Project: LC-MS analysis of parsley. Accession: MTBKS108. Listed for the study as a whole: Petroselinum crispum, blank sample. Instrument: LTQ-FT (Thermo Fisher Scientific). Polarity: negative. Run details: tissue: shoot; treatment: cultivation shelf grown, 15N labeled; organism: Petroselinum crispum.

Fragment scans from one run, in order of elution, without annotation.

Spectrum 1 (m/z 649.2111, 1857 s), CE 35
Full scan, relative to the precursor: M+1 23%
411.2948 = 100%, 514.9097 = 9%, 605.1777 = 9%, 639.8477 = 8%, 329.0707 = 7%, 237.7818 = 5%, 473.5379 = 4%, 630.9824 = 4%, 518.9985 = 4%, 465.3763 = 3%, 563.3792 = 3%, 237.1323 = 3%, 412.2625 = 2%, 461.3620 = 2%, 187.0119 = 2%, 487.5366 = 2%, 590.9666 = 2%, 225.1483 = 2%

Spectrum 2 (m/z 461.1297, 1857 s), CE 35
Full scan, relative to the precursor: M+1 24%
355.0932 = 100%, 337.1716 = 65%, 193.0403 = 15%

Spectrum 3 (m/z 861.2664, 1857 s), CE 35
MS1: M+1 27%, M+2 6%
411.2191 = 100%

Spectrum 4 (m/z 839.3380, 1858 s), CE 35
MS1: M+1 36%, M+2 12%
821.5920 = 100%, 649.2651 = 62%, 776.4548 = 48%, 376.0928 = 46%, 603.8668 = 46%, 675.8674 = 46%, 449.3482 = 44%, 586.0764 = 44%, 359.8232 = 37%, 412.2681 = 35%, 563.0898 = 30%, 803.3273 = 26%, 483.4271 = 23%, 509.1917 = 22%, 796.9944 = 21%, 795.7315 = 19%, 337.3932 = 19%, 344.4126 = 18%, 458.5137 = 18%, 466.3477 = 18%, 514.0690 = 17%, 804.3871 = 17%, 503.3077 = 16%, 428.3128 = 14%, 465.3007 = 14%, 679.4323 = 14%, 626.2991 = 12%, 736.6374 = 12%, 467.2770 = 11%, 501.0023 = 11%, 677.1978 = 11%, 577.1816 = 7%, 822.4542 = 6%

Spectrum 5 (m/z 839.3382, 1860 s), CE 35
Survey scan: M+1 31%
411.4871 = 100%, 795.7608 = 76%, 664.6021 = 72%, 822.0490 = 55%, 821.2209 = 49%, 603.3544 = 41%, 362.3075 = 35%, 583.2398 = 33%, 427.9695 = 33%, 717.4606 = 32%, 598.6026 = 31%, 595.6081 = 27%, 555.5167 = 25%, 347.2271 = 21%, 794.1402 = 16%, 632.2072 = 16%, 716.7219 = 10%, 390.1791 = 9%, 549.6677 = 9%, 333.0930 = 8%, 315.1479 = 6%, 412.4690 = 6%

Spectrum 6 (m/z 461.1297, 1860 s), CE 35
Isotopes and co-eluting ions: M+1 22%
355.1342 = 100%, 337.1864 = 65%, 192.9842 = 19%, 137.0412 = 2%

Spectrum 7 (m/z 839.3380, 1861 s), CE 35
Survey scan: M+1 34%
411.3524 = 100%, 412.4594 = 36%, 804.3649 = 31%, 642.1312 = 28%, 372.9839 = 27%, 796.4353 = 27%, 724.5301 = 20%, 650.4091 = 18%, 809.6066 = 17%, 717.5255 = 17%, 760.1844 = 15%, 768.5811 = 14%, 340.9152 = 12%, 374.1460 = 12%, 286.9284 = 11%, 822.6730 = 11%, 603.4201 = 10%, 490.1591 = 10%, 803.2001 = 10%, 680.1949 = 8%, 752.3497 = 8%, 701.3904 = 8%, 711.1850 = 8%, 503.2396 = 8%, 821.6371 = 7%, 696.4680 = 6%, 487.3914 = 5%, 609.1616 = 4%, 383.1386 = 4%, 795.5588 = 4%

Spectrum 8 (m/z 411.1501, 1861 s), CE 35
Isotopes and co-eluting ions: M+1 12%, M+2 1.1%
367.2925 = 100%, 394.1854 = 100%, 236.1733 = 67%, 235.0752 = 60%, 352.1790 = 54%, 395.2774 = 52%, 350.2192 = 38%, 174.9116 = 33%, 353.2647 = 30%, 351.2704 = 27%, 329.1002 = 24%, 160.9584 = 24%, 237.1924 = 24%, 349.3021 = 18%, 157.1120 = 18%, 167.0549 = 18%, 176.0622 = 15%, 294.2343 = 13%, 176.9906 = 9%, 130.0817 = 9%, 173.0909 = 7%, 376.2018 = 7%, 158.0219 = 6%, 161.9100 = 6%, 280.2217 = 4%, 293.2798 = 4%, 143.9422 = 4%, 377.1364 = 4%, 281.2783 = 3%, 336.2943 = 3%, 169.0562 = 3%, 159.0172 = 3%, 163.1197 = 3%, 130.9665 = 3%, 295.1182 = 3%, 276.1273 = 3%

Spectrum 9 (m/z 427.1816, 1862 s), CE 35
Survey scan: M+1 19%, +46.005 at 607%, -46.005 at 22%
295.1753 = 100%, 161.0514 = 19%, 233.1381 = 6%, 293.2264 = 5%, 159.0442 = 3%, 384.2296 = 3%

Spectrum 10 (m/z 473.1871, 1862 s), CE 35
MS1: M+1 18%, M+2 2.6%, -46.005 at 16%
428.2582 = 100%, 427.2647 = 42%, 411.2257 = 8%, 430.1017 = 6%

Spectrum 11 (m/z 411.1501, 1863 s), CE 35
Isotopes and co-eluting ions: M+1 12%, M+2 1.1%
393.3202 = 100%, 235.1712 = 95%, 174.9624 = 42%, 351.1894 = 41%, 365.2174 = 28%, 161.0052 = 21%, 156.9911 = 16%, 349.2836 = 16%, 293.1258 = 10%, 375.2752 = 6%, 337.1628 = 5%, 275.0117 = 5%, 158.9677 = 4%, 200.8562 = 3%, 146.9628 = 3%, 217.0712 = 2%, 191.1025 = 2%

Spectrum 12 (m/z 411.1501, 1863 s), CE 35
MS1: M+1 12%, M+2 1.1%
235.1410 = 100%, 393.2150 = 73%, 394.3325 = 70%, 352.2147 = 68%, 351.1767 = 54%, 236.1897 = 50%, 174.9400 = 48%, 350.3239 = 31%, 156.9846 = 25%, 349.1915 = 24%, 161.0768 = 17%, 175.9272 = 14%, 376.3666 = 7%, 162.0958 = 7%, 158.1656 = 7%, 293.2454 = 6%, 332.2621 = 5%, 368.1848 = 5%, 294.2762 = 5%, 142.8597 = 5%, 306.3153 = 4%, 366.9562 = 4%, 337.2787 = 4%, 172.9897 = 3%, 278.0877 = 3%, 366.2016 = 3%, 356.9326 = 3%, 375.7244 = 3%, 159.1394 = 3%, 331.2616 = 2%, 193.1255 = 2%, 218.2027 = 2%, 129.8726 = 2%

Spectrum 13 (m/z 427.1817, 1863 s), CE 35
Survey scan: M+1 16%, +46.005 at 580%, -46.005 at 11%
295.1500 = 100%, 160.9513 = 16%, 233.0749 = 4%, 384.2653 = 4%, 293.1769 = 4%, 391.2031 = 2%

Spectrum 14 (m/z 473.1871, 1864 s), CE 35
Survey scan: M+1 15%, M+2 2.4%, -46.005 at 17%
428.3341 = 100%, 427.2300 = 54%, 411.3180 = 5%, 430.1117 = 4%

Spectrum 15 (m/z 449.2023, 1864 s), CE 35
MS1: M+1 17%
403.1303 = 100%, 385.0928 = 20%, 341.1766 = 15%, 345.1072 = 9%, 178.9907 = 4%, 367.3576 = 3%, 431.2332 = 2%, 305.2132 = 2%, 405.1323 = 2%

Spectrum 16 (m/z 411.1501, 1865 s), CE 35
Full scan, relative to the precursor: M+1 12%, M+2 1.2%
235.0826 = 100%, 393.1850 = 95%, 351.1734 = 57%, 174.9942 = 47%, 349.2463 = 33%, 394.3402 = 26%, 156.9986 = 22%, 352.1874 = 20%, 161.0735 = 19%, 236.0652 = 12%, 375.1941 = 12%, 293.2084 = 10%, 350.3669 = 10%, 279.2088 = 8%, 275.1746 = 7%, 129.0055 = 6%, 331.2636 = 5%, 158.9369 = 4%, 305.2460 = 4%, 176.0466 = 4%, 131.0510 = 3%, 217.0481 = 2%, 138.9749 = 2%, 367.3520 = 2%, 337.1746 = 2%, 295.1613 = 2%

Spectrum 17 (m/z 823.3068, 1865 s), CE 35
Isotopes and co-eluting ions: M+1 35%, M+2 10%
411.3057 = 100%, 805.4258 = 2%

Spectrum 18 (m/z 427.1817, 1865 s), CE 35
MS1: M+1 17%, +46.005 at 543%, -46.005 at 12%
295.1970 = 100%, 161.0612 = 17%, 384.2683 = 10%, 233.1170 = 9%, 293.0845 = 6%, 391.2687 = 5%, 381.1436 = 5%, 383.1649 = 4%, 159.0428 = 3%, 385.1994 = 3%, 125.0620 = 3%, 366.2199 = 2%, 148.8799 = 2%

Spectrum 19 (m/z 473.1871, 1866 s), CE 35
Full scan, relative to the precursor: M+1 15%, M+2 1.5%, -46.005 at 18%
428.2730 = 100%, 427.3068 = 93%, 430.1416 = 6%, 411.2417 = 4%, 384.1055 = 2%

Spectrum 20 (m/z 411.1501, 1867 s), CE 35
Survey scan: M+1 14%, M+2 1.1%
235.2040 = 100%, 393.1742 = 93%, 394.2579 = 85%, 351.2374 = 77%, 174.9641 = 71%, 352.2060 = 67%, 236.1772 = 44%, 349.2158 = 40%, 156.9645 = 35%, 161.0298 = 23%, 176.0697 = 22%, 366.2741 = 21%, 350.1582 = 19%, 279.2712 = 15%, 280.1993 = 9%, 158.0897 = 9%, 162.0959 = 9%, 332.1924 = 8%, 376.3259 = 7%, 375.3358 = 7%, 217.1584 = 7%, 144.0732 = 6%, 277.2496 = 6%, 276.3405 = 6%, 293.3549 = 6%, 145.0443 = 5%, 306.2932 = 5%, 292.2580 = 4%, 294.1541 = 4%, 368.0774 = 4%, 320.2815 = 4%, 233.1113 = 3%, 212.8753 = 3%, 158.9944 = 3%, 191.0700 = 3%, 127.1223 = 3%

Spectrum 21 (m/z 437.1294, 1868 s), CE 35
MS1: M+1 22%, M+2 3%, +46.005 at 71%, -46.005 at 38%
391.2074 = 100%, 393.1609 = 6%

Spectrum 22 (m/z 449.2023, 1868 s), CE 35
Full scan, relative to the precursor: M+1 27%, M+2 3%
403.0759 = 100%, 385.1692 = 31%, 341.2779 = 15%, 345.2448 = 12%, 367.2571 = 4%

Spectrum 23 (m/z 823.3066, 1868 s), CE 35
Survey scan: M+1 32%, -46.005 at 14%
411.2991 = 100%, 805.5753 = 21%, 642.6536 = 14%, 779.3083 = 10%, 706.6238 = 10%, 425.1940 = 9%, 769.3535 = 9%, 626.7936 = 7%, 716.6575 = 7%, 735.2630 = 6%, 469.3482 = 6%, 804.5693 = 6%, 575.3630 = 6%, 801.1501 = 6%, 447.4721 = 5%, 647.5165 = 5%, 646.3775 = 4%, 491.3781 = 4%, 615.5236 = 4%, 715.4036 = 4%, 598.5168 = 3%, 383.3387 = 3%, 643.4017 = 3%, 685.7341 = 2%, 338.9646 = 2%, 433.3348 = 2%, 565.5652 = 2%

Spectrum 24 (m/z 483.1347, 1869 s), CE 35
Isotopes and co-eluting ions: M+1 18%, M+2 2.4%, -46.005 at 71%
439.2637 = 100%

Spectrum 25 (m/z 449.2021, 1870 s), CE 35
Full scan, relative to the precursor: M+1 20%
403.0590 = 100%, 385.2194 = 25%, 341.2889 = 14%, 345.1715 = 12%, 405.2997 = 4%, 367.2103 = 3%

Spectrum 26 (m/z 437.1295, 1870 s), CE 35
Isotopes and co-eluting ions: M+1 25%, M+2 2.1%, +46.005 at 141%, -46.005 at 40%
391.2854 = 100%, 393.0821 = 3%

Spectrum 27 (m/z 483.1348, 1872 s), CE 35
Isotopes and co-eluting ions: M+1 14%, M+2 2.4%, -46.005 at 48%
439.2797 = 100%

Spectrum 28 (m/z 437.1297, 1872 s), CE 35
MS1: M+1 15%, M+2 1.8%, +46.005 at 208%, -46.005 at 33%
391.1835 = 100%, 393.1395 = 5%

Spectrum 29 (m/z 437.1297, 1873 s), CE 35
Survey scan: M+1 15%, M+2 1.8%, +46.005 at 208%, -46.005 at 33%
241.0460 = 100%, 335.2256 = 97%, 392.1946 = 69%, 421.2547 = 43%, 393.2141 = 34%, 379.3040 = 27%, 221.0986 = 25%, 353.2964 = 21%, 195.1356 = 14%, 197.0100 = 9%, 391.1500 = 9%, 397.1891 = 8%, 174.9535 = 8%, 156.9464 = 8%, 259.1401 = 6%, 395.2544 = 5%, 377.1453 = 4%, 403.1670 = 4%, 317.3351 = 4%, 367.3020 = 3%, 350.0425 = 3%, 339.0251 = 3%, 166.9970 = 3%, 420.1655 = 3%, 161.0880 = 2%, 182.1144 = 2%, 200.9325 = 2%, 321.2125 = 2%

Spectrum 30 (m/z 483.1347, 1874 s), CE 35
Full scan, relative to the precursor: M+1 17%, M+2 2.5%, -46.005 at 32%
439.2859 = 100%

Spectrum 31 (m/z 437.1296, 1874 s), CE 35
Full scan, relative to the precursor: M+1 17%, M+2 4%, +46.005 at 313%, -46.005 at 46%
335.2621 = 100%, 240.9968 = 79%, 393.1957 = 43%, 421.2138 = 42%, 392.2239 = 34%, 379.2073 = 26%, 221.2178 = 21%, 353.2794 = 14%, 174.9149 = 11%, 195.1447 = 8%, 377.3041 = 7%, 397.2431 = 5%, 321.2776 = 5%, 333.2957 = 4%, 317.2261 = 4%, 173.1542 = 4%, 165.1889 = 4%, 403.2480 = 3%, 157.0207 = 3%, 197.1789 = 3%, 211.2495 = 3%, 243.1274 = 2%, 359.0965 = 2%, 180.8124 = 2%, 351.1725 = 2%, 363.2665 = 2%

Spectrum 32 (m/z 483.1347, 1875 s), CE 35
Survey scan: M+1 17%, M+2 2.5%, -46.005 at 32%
439.2319 = 100%, 440.2080 = 68%, 465.1981 = 6%, 321.1449 = 3%, 275.1006 = 3%, 466.2076 = 2%

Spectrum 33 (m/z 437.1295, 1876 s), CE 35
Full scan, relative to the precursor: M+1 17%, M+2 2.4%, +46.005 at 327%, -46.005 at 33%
335.1521 = 100%, 241.0822 = 52%, 421.1958 = 42%, 393.1795 = 38%, 379.3009 = 32%, 221.1649 = 24%, 392.2577 = 22%, 353.2172 = 18%, 194.9919 = 17%, 175.0433 = 16%, 257.2511 = 8%, 391.2672 = 8%, 156.9738 = 8%, 197.0837 = 7%, 317.2052 = 6%, 277.1762 = 4%, 321.2183 = 4%, 417.4044 = 4%, 395.2065 = 3%, 376.9415 = 3%, 182.0401 = 3%, 164.9239 = 3%, 291.0491 = 3%, 363.2045 = 3%, 323.2188 = 2%, 263.1310 = 2%, 339.0098 = 2%

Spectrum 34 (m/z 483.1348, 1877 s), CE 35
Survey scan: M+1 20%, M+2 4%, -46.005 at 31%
440.3507 = 100%, 439.2569 = 45%, 275.1455 = 6%, 465.3670 = 3%, 307.3392 = 3%, 339.1167 = 3%, 303.1133 = 3%

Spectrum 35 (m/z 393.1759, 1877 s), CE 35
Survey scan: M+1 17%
347.2492 = 100%, 178.9935 = 7%, 309.1958 = 5%, 375.1531 = 5%, 349.1620 = 5%, 195.1255 = 4%, 255.1483 = 3%, 357.2379 = 2%, 283.1372 = 2%, 213.0579 = 2%

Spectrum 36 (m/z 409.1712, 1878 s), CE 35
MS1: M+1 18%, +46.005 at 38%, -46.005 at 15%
363.2285 = 100%, 277.2081 = 49%, 240.9592 = 22%, 391.2881 = 16%, 279.1574 = 16%, 365.2258 = 13%, 275.0845 = 6%, 373.2400 = 5%, 161.0437 = 4%, 309.1438 = 4%, 321.7280 = 3%, 291.2394 = 3%, 257.1712 = 3%, 178.8183 = 3%, 348.8603 = 3%, 247.1478 = 2%, 325.0437 = 2%, 181.1541 = 2%

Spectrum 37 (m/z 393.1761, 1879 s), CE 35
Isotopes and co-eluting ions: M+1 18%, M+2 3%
347.2434 = 100%, 375.2762 = 7%, 178.9398 = 6%, 309.0707 = 5%, 345.2023 = 4%, 349.1860 = 4%, 261.1015 = 4%, 195.1660 = 3%

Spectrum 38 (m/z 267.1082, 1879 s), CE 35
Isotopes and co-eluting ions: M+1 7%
221.0174 = 100%, 222.9892 = 18%, 206.8823 = 18%, 237.2604 = 9%, 86.9861 = 8%, 186.9691 = 8%, 80.9135 = 7%, 135.1786 = 5%, 248.9809 = 5%, 122.9812 = 5%, 185.0582 = 4%, 182.9113 = 3%, 174.9673 = 3%, 248.0447 = 3%, 194.9739 = 2%, 224.2390 = 2%, 232.9700 = 2%, 96.9574 = 2%

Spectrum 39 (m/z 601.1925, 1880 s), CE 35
557.3312 = 100%, 497.2977 = 8%, 513.3698 = 3%, 583.2349 = 3%, 554.7784 = 3%, 237.1089 = 3%, 515.4256 = 3%

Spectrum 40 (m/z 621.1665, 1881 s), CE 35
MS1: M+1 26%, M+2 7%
577.2706 = 100%, 573.2027 = 4%, 603.1050 = 3%
